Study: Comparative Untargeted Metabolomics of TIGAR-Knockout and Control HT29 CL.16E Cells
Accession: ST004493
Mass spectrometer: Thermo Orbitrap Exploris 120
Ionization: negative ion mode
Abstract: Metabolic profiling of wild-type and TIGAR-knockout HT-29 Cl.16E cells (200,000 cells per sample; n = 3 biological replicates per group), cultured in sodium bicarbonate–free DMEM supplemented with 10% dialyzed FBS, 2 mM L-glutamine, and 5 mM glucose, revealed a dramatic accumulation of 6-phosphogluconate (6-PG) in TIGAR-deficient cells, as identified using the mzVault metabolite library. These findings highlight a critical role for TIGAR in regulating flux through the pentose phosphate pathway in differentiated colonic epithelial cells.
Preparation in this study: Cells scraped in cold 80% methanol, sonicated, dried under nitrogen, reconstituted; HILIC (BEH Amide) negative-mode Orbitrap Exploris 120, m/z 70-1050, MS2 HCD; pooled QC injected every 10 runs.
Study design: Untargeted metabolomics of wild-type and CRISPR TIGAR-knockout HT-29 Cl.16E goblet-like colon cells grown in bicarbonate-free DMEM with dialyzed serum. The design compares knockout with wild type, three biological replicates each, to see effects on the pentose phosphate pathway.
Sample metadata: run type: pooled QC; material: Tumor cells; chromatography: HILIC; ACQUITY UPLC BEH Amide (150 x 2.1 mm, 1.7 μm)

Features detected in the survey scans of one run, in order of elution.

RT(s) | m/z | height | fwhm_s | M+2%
63 | 656.501 | 6.6e5 | 2 | -
63 | 122.976 | 6.0e5 | 3 | -
63 | 119.035 | 5.8e5 | 28 | -
63 | 197.093 | 5.8e5 | 5 | -
63 | 311.296 | 5.6e5 | 2 | -
63 | 347.171 | 5.3e5 | 1 | -
63 | 140.080 | 5.3e5 | 2 | -
63 | 277.096 | 5.2e5 | 3 | -
63 | 160.868 | 4.9e5 | 2 | -
63 | 228.007 | 4.4e5 | 6 | -
64 | 208.065 | 3.1e6 | 3 | -
64 | 297.244 | 2.8e6 | 3 | -
64 | 209.046 | 2.3e6 | 17 | -
64 | 125.016 | 2.3e6 | 11 | -
64 | 82.954 | 1.8e6 | 14 | -
64 | 213.052 | 1.3e6 | 6 | -
64 | 309.174 | 1.2e6 | 17 | -
64 | 513.329 | 1.2e6 | 28 | -
64 | 343.248 | 1.2e6 | 12 | -
64 | 242.103 | 1.2e6 | 4 | -
64 | 213.186 | 1.1e6 | 2 | -
64 | 598.517 | 1.0e6 | 3 | -
64 | 224.056 | 9.8e5 | 5 | -
64 | 186.077 | 8.0e5 | 3 | -
64 | 158.871 | 7.7e5 | 5 | -
64 | 583.317 | 7.2e5 | 2 | -
64 | 277.184 | 7.1e5 | 6 | -
64 | 463.283 | 6.8e5 | 3 | -
64 | 201.077 | 4.8e5 | 4 | -
64 | 290.140 | 4.8e5 | 2 | -
64 | 515.350 | 4.5e5 | 2 | -
64 | 349.214 | 4.2e5 | 3 | -
64 | 311.223 | 4.1e6 | 10 | -
64 | 341.233 | 3.3e6 | 10 | -
64 | 565.417 | 3.1e6 | 28 | -
64 | 309.207 | 3.1e6 | 6 | -
64 | 310.141 | 2.3e6 | 17 | -
64 | 254.249 | 2.2e6 | 2 | -
64 | 295.228 | 1.9e6 | 4 | -
64 | 241.119 | 1.8e6 | 34 | -
64 | 315.254 | 1.8e6 | 14 | -
64 | 157.051 | 1.4e6 | 4 | -
64 | 571.498 | 1.3e6 | 2 | 30
64 | 268.130 | 1.2e6 | 4 | -
64 | 499.008 | 8.0e5 | 2 | -
64 | 239.104 | 7.4e5 | 5 | -
64 | 350.306 | 6.6e5 | 2 | -
64 | 80.917 | 6.3e5 | 4 | -
64 | 110.976 | 6.1e5 | 2 | -
64 | 325.202 | 5.5e5 | 4 | -
64 | 447.311 | 5.3e5 | 2 | -
64 | 413.087 | 5.2e5 | 1 | -
64 | 113.061 | 4.9e5 | 5 | -
64 | 381.231 | 4.9e5 | 3 | -
64 | 339.167 | 4.6e5 | 22 | -
64 | 278.249 | 4.5e5 | 2 | -
64 | 441.252 | 4.4e5 | 11 | -
64 | 171.139 | 4.9e6 | 1 | -
64 | 447.134 | 1.4e6 | 4 | -
64 | 248.080 | 1.0e6 | 2 | -
64 | 341.305 | 9.8e5 | 2 | -
64 | 599.530 | 7.9e5 | 3 | -
64 | 327.218 | 7.2e5 | 19 | -
64 | 295.130 | 5.1e5 | 17 | -
64 | 225.008 | 4.9e5 | 3 | -
65 | 234.103 | 2.5e6 | 2 | -
65 | 365.246 | 2.4e6 | 2 | 51
65 | 134.866 | 7.4e5 | 16 | -
65 | 717.484 | 6.3e5 | 4 | -
65 | 429.195 | 5.4e5 | 1 | -
65 | 447.064 | 4.4e5 | 4 | -
65 | 304.107 | 4.2e5 | 3 | -
65 | 119.017 | 2.4e6 | 3 | -
65 | 225.161 | 1.1e6 | 19 | -
65 | 659.547 | 6.7e5 | 1 | -
65 | 611.096 | 5.0e5 | 2 | -
65 | 299.259 | 4.9e5 | 2 | -
65 | 241.145 | 4.4e5 | 3 | -
65 | 199.170 | 3.9e6 | 2 | -
65 | 413.196 | 3.6e6 | 2 | -
65 | 293.212 | 8.5e5 | 6 | -
65 | 594.133 | 4.8e5 | 10 | -
65 | 307.192 | 4.1e5 | 6 | -
65 | 116.935 | 3.5e6 | 3 | -
65 | 377.164 | 1.5e6 | 2 | -
65 | 296.260 | 1.2e6 | 2 | -
65 | 359.153 | 1.1e6 | 2 | -
65 | 413.140 | 9.0e5 | 1 | -
66 | 112.961 | 2.2e6 | 12 | -
66 | 266.989 | 2.1e6 | 2 | 31
66 | 352.321 | 6.0e5 | 2 | -
66 | 161.036 | 4.2e5 | 1 | -
66 | 557.289 | 2.2e6 | 2 | -
66 | 294.244 | 2.2e6 | 2 | -
66 | 209.155 | 2.1e6 | 2 | -
66 | 253.145 | 2.1e6 | 2 | -
66 | 555.273 | 1.8e6 | 2 | -
66 | 535.304 | 7.5e5 | 2 | -
66 | 565.350 | 5.5e5 | 2 | -
66 | 150.012 | 5.5e5 | 5 | -
66 | 537.320 | 4.5e5 | 2 | -
66 | 534.292 | 4.4e5 | 3 | -
66 | 226.181 | 8.5e5 | 2 | -
66 | 503.214 | 6.4e5 | 2 | -
66 | 226.995 | 4.6e5 | 3 | -
66 | 559.521 | 7.0e5 | 2 | -
66 | 323.223 | 5.9e5 | 2 | -
66 | 292.228 | 4.7e5 | 2 | -
67 | 79.957 | 3.0e6 | 5 | -
67 | 533.289 | 1.7e6 | 2 | -
67 | 459.228 | 1.5e6 | 4 | -
67 | 185.155 | 1.1e6 | 2 | -
67 | 269.212 | 6.8e5 | 3 | -
67 | 712.493 | 4.2e5 | 13 | -
67 | 165.041 | 3.7e6 | 1 | -
67 | 149.010 | 1.4e6 | 2 | -
67 | 511.304 | 1.1e6 | 2 | -
67 | 171.832 | 8.7e5 | 2 | -
67 | 630.272 | 4.9e5 | 2 | -
67 | 89.965 | 4.3e5 | 4 | -
67 | 456.202 | 1.1e6 | 2 | -
67 | 145.051 | 1.1e6 | 2 | -
67 | 531.273 | 8.3e5 | 3 | -
67 | 120.975 | 6.4e5 | 4 | -
67 | 166.040 | 4.2e5 | 2 | -
68 | 279.124 | 3.7e6 | 2 | -
68 | 449.173 | 2.1e6 | 2 | 27
68 | 433.203 | 1.6e6 | 2 | -
68 | 85.029 | 1.5e6 | 3 | -
68 | 529.257 | 1.4e6 | 2 | -
68 | 827.402 | 1.1e6 | 1 | -
68 | 115.040 | 9.3e5 | 2 | -
68 | 97.029 | 6.1e5 | 3 | -
68 | 507.273 | 4.3e6 | 2 | -
68 | 685.397 | 3.9e6 | 4 | 6
68 | 593.130 | 1.1e6 | 17 | -
68 | 185.046 | 9.4e5 | 4 | -
68 | 291.091 | 8.1e5 | 2 | -
68 | 536.524 | 7.6e5 | 16 | -
68 | 738.508 | 6.4e5 | 9 | -
68 | 866.538 | 4.6e5 | 3 | -
68 | 574.320 | 4.4e5 | 4 | -
68 | 256.192 | 4.1e5 | 2 | -
68 | 495.273 | 5.7e5 | 2 | -
68 | 799.370 | 4.6e5 | 1 | -
68 | 135.971 | 4.4e5 | 5 | -
68 | 405.171 | 1.0e6 | 2 | -
68 | 421.142 | 7.1e5 | 2 | -
68 | 740.524 | 6.1e5 | 9 | -
68 | 298.275 | 6.1e5 | 2 | -
68 | 385.165 | 5.7e5 | 5 | -
69 | 296.260 | 1.8e6 | 2 | -
69 | 265.108 | 1.4e6 | 2 | -
69 | 435.151 | 6.9e5 | 3 | -
69 | 278.249 | 8.6e5 | 2 | -
69 | 385.178 | 4.5e6 | 2 | -
69 | 355.167 | 1.8e6 | 2 | -
69 | 421.155 | 1.7e6 | 1 | 32
69 | 483.273 | 1.4e6 | 2 | -
69 | 505.257 | 1.3e6 | 3 | -
69 | 312.157 | 4.6e5 | 17 | -
69 | 414.213 | 1.3e6 | 2 | -
69 | 428.184 | 9.2e5 | 1 | -
69 | 171.832 | 8.9e5 | 2 | -
70 | 481.257 | 2.9e6 | 2 | -
70 | 119.017 | 2.3e6 | 7 | -
70 | 169.976 | 7.7e5 | 3 | -
70 | 299.259 | 6.9e5 | 2 | -
70 | 370.332 | 6.6e5 | 2 | -
70 | 622.313 | 4.3e5 | 3 | -
71 | 250.145 | 5.4e5 | 2 | -
71 | 312.255 | 4.9e5 | 4 | -
71 | 176.998 | 4.7e5 | 3 | -
71 | 213.077 | 4.1e5 | 7 | -
71 | 555.273 | 5.3e5 | 2 | -
71 | 182.959 | 4.2e5 | 4 | -
71 | 149.061 | 7.8e5 | 4 | -
72 | 160.084 | 1.3e6 | 2 | -
72 | 161.064 | 7.6e5 | 2 | -
72 | 331.268 | 6.9e5 | 4 | -
72 | 125.016 | 2.3e6 | 4 | -
72 | 260.015 | 1.0e6 | 5 | -
72 | 153.982 | 9.8e5 | 5 | -
72 | 293.180 | 8.9e5 | 22 | -
72 | 481.042 | 5.2e5 | 2 | -
72 | 262.012 | 4.2e5 | 5 | -
72 | 431.220 | 4.5e6 | 2 | 32
72 | 458.239 | 8.5e5 | 2 | -
72 | 511.304 | 5.3e5 | 2 | -
73 | 509.288 | 4.9e6 | 2 | 4
73 | 535.521 | 2.0e6 | 17 | -
73 | 162.958 | 1.8e6 | 4 | -
73 | 171.832 | 8.0e5 | 2 | -
73 | 569.265 | 7.3e5 | 6 | -
73 | 95.980 | 5.5e5 | 36 | -
73 | 143.108 | 5.4e5 | 2 | -
73 | 76.970 | 4.0e6 | 11 | -
73 | 116.934 | 3.4e6 | 10 | -
73 | 135.045 | 1.7e6 | 2 | -
73 | 117.929 | 1.1e6 | 8 | -
73 | 682.349 | 5.3e5 | 6 | -
73 | 618.354 | 5.1e5 | 2 | -
73 | 123.902 | 3.2e6 | 5 | -
73 | 373.045 | 6.2e5 | 2 | -
73 | 507.273 | 8.7e5 | 3 | -
73 | 135.945 | 6.1e5 | 18 | -
74 | 393.228 | 6.2e5 | 2 | -
74 | 91.030 | 4.6e5 | 1 | -
74 | 121.030 | 3.8e6 | 2 | -
74 | 431.316 | 9.9e5 | 1 | -
74 | 435.359 | 6.8e5 | 2 | -
74 | 505.257 | 4.2e5 | 2 | -
74 | 483.273 | 9.1e5 | 2 | -
74 | 792.555 | 4.5e5 | 2 | -
74 | 790.540 | 4.1e5 | 2 | -
75 | 481.257 | 7.7e5 | 2 | -
75 | 446.150 | 7.1e5 | 1 | -
75 | 465.168 | 4.7e5 | 2 | -
75 | 766.539 | 4.3e5 | 2 | -
75 | 764.524 | 6.5e5 | 2 | -
75 | 127.013 | 3.7e6 | 2 | -
75 | 183.967 | 1.7e6 | 38 | -
75 | 182.959 | 4.7e5 | 7 | -
76 | 299.026 | 9.4e5 | 7 | -
76 | 314.270 | 6.2e5 | 2 | -
76 | 183.066 | 2.7e6 | 5 | -
76 | 137.987 | 5.2e5 | 2 | -
76 | 143.108 | 8.5e5 | 2 | -
77 | 184.062 | 4.5e5 | 3 | -
77 | 91.030 | 4.4e5 | 1 | -
78 | 162.958 | 1.8e6 | 7 | -
78 | 361.132 | 8.8e5 | 2 | -
78 | 591.584 | 5.1e5 | 18 | -
78 | 742.539 | 5.4e5 | 2 | -
78 | 122.976 | 3.8e6 | 2 | -
78 | 198.998 | 3.5e6 | 5 | -
78 | 136.863 | 5.4e5 | 4 | -
79 | 167.837 | 3.4e6 | 15 | -
79 | 96.977 | 5.3e5 | 4 | -
79 | 415.120 | 4.5e5 | 4 | -
79 | 74.991 | 4.2e5 | 2 | -
79 | 152.027 | 4.2e5 | 7 | -
79 | 76.970 | 5.1e6 | 7 | -
79 | 474.234 | 3.6e6 | 2 | 4
79 | 119.017 | 2.8e6 | 5 | -
79 | 583.360 | 2.4e6 | 2 | 6
79 | 89.024 | 1.7e6 | 4 | -
79 | 91.040 | 1.5e6 | 4 | -
79 | 196.017 | 1.2e6 | 7 | -
79 | 171.832 | 1.2e6 | 8 | -
79 | 87.045 | 1.1e6 | 3 | -
79 | 91.022 | 1.1e6 | 2 | -
79 | 626.548 | 8.8e5 | 4 | -
79 | 86.061 | 7.8e5 | 2 | -
79 | 525.232 | 6.1e5 | 1 | -
79 | 170.082 | 4.9e5 | 4 | -
79 | 452.237 | 4.7e5 | 1 | -
79 | 115.076 | 4.6e5 | 2 | -
79 | 254.249 | 1.7e6 | 2 | -
79 | 598.517 | 9.5e5 | 3 | -
79 | 198.014 | 4.2e5 | 9 | -
80 | 196.017 | 9.4e5 | 3 | -
80 | 200.002 | 4.5e5 | 8 | -
80 | 143.035 | 4.2e5 | 4 | -
80 | 481.163 | 1.5e6 | 2 | 32
80 | 619.337 | 6.2e5 | 3 | 32
81 | 167.837 | 2.5e6 | 4 | -
81 | 254.103 | 4.2e5 | 15 | -
81 | 575.312 | 1.4e6 | 5 | -
81 | 462.228 | 5.6e5 | 2 | -
81 | 358.186 | 4.9e5 | 6 | -
82 | 134.895 | 2.1e6 | 3 | -
82 | 375.157 | 8.0e5 | 2 | 33
83 | 106.981 | 6.2e5 | 4 | -
83 | 114.990 | 4.5e5 | 5 | -
83 | 226.028 | 1.9e6 | 2 | 27
83 | 699.134 | 1.3e6 | 88 | -
83 | 252.043 | 7.6e5 | 3 | -
83 | 616.399 | 4.4e5 | 1 | -
83 | 134.895 | 3.8e6 | 3 | -
83 | 171.832 | 8.1e5 | 3 | -
83 | 445.186 | 4.5e5 | 2 | -
83 | 479.160 | 4.3e5 | 1 | -
84 | 315.254 | 4.3e6 | 1 | -
84 | 240.043 | 3.9e6 | 1 | 31
84 | 209.046 | 2.4e6 | 2 | -
84 | 351.230 | 1.2e6 | 1 | 34
84 | 697.342 | 6.1e5 | 1 | -
84 | 311.223 | 4.2e6 | 2 | 6
84 | 357.227 | 2.8e6 | 2 | -
84 | 479.148 | 1.3e6 | 2 | 37
84 | 549.104 | 1.3e6 | 2 | -
84 | 329.191 | 1.1e6 | 1 | -
84 | 444.224 | 7.3e5 | 2 | -
84 | 443.171 | 7.2e5 | 2 | -
84 | 393.204 | 6.9e5 | 2 | -
84 | 480.200 | 6.0e5 | 1 | -
84 | 115.076 | 5.8e5 | 2 | -
84 | 587.231 | 5.3e5 | 5 | -
84 | 741.367 | 5.1e5 | 1 | -
84 | 701.131 | 5.1e5 | 40 | -
84 | 236.093 | 4.9e5 | 2 | -
84 | 772.529 | 3.0e6 | 2 | -
84 | 722.514 | 2.2e6 | 1 | -
84 | 354.243 | 2.2e6 | 1 | -
84 | 495.142 | 1.7e6 | 2 | 32
84 | 325.202 | 1.1e6 | 2 | -
84 | 744.498 | 1.1e6 | 2 | -
84 | 459.166 | 8.6e5 | 2 | -
84 | 347.199 | 8.2e5 | 2 | -
84 | 734.513 | 7.6e5 | 1 | -
84 | 202.108 | 7.4e5 | 1 | -
84 | 301.016 | 7.2e5 | 2 | -
84 | 375.238 | 7.2e5 | 1 | -
84 | 785.448 | 6.7e5 | 2 | -
84 | 466.312 | 6.4e5 | 1 | -
84 | 278.995 | 6.0e5 | 1 | -
84 | 287.223 | 5.4e5 | 2 | -
84 | 698.513 | 5.3e5 | 1 | -
84 | 83.170 | 5.3e5 | 1 | -
84 | 718.482 | 5.3e5 | 2 | -
84 | 760.529 | 5.2e5 | 1 | -
84 | 411.251 | 4.7e5 | 1 | -
84 | 82.946 | 4.2e5 | 1 | -
84 | 785.395 | 4.2e5 | 1 | -
84 | 375.034 | 4.1e5 | 2 | -
85 | 327.218 | 3.3e6 | 2 | -
85 | 736.493 | 2.9e6 | 1 | -
85 | 766.540 | 2.5e6 | 2 | 11
85 | 738.509 | 2.4e6 | 2 | -
85 | 790.540 | 2.3e6 | 2 | -
85 | 96.970 | 2.3e6 | 5 | -
85 | 365.209 | 1.1e6 | 2 | -
85 | 788.524 | 1.1e6 | 2 | -
85 | 604.393 | 1.1e6 | 5 | -
85 | 497.158 | 9.2e5 | 2 | 40
85 | 343.212 | 9.1e5 | 2 | -
85 | 331.249 | 7.8e5 | 2 | -
85 | 760.493 | 7.5e5 | 2 | -
85 | 363.194 | 6.4e5 | 2 | -
85 | 491.309 | 6.3e5 | 5 | -
85 | 345.228 | 5.8e5 | 2 | -
85 | 726.545 | 5.6e5 | 1 | -
85 | 724.530 | 5.6e5 | 1 | -
85 | 716.525 | 5.6e5 | 2 | -
85 | 734.477 | 5.4e5 | 1 | -
85 | 469.364 | 5.3e5 | 1 | -
85 | 383.220 | 5.2e5 | 2 | -
85 | 341.196 | 4.8e5 | 3 | -
85 | 171.103 | 4.7e5 | 2 | -
85 | 600.359 | 4.6e5 | 5 | -
85 | 609.393 | 4.4e5 | 1 | -
85 | 740.524 | 2.8e6 | 1 | -
85 | 742.540 | 2.6e6 | 1 | 12
85 | 911.566 | 2.6e6 | 2 | 22
85 | 857.519 | 2.1e6 | 2 | -
85 | 714.508 | 2.0e6 | 2 | -
85 | 909.550 | 1.5e6 | 2 | -
85 | 331.107 | 1.2e6 | 2 | 32
85 | 712.492 | 9.1e5 | 2 | -
85 | 327.067 | 6.6e5 | 3 | -
85 | 871.535 | 5.0e5 | 2 | -
85 | 98.171 | 4.8e5 | 2 | -
85 | 475.161 | 4.6e5 | 1 | -
85 | 320.091 | 4.4e5 | 2 | -
85 | 907.534 | 4.2e5 | 1 | -
85 | 867.539 | 4.2e5 | 1 | -
85 | 688.493 | 4.1e5 | 2 | -
85 | 295.130 | 4.1e5 | 2 | -
85 | 861.550 | 3.7e6 | 2 | 22
85 | 242.176 | 3.0e6 | 2 | -
85 | 881.519 | 2.2e6 | 2 | -
85 | 859.535 | 2.1e6 | 2 | -
85 | 833.519 | 1.7e6 | 2 | -
85 | 835.535 | 1.1e6 | 2 | -
85 | 855.503 | 8.1e5 | 2 | -
85 | 869.554 | 5.4e5 | 2 | -
85 | 683.376 | 5.1e5 | 2 | -
85 | 335.108 | 4.5e5 | 7 | -
85 | 873.550 | 4.4e5 | 2 | -
85 | 895.571 | 4.4e5 | 2 | -
85 | 101.061 | 4.3e5 | 1 | -
86 | 163.840 | 1.6e6 | 4 | -
86 | 134.895 | 3.9e6 | 1 | -
86 | 123.902 | 2.4e6 | 4 | -
86 | 165.837 | 1.6e6 | 4 | -
86 | 164.840 | 4.7e5 | 4 | -
86 | 200.806 | 4.1e5 | 4 | -
86 | 198.809 | 4.1e5 | 2 | -
86 | 171.832 | 9.3e5 | 14 | -
86 | 402.143 | 6.0e5 | 84 | -
86 | 837.340 | 5.7e5 | 2 | -
86 | 195.976 | 5.5e5 | 5 | -
86 | 695.333 | 5.5e5 | 3 | -
86 | 836.675 | 5.2e5 | 3 | -
86 | 694.001 | 5.0e5 | 3 | -
86 | 162.842 | 5.0e5 | 4 | -
86 | 181.051 | 4.8e5 | 3 | -
86 | 838.672 | 4.7e5 | 4 | -
86 | 167.837 | 2.3e6 | 12 | -
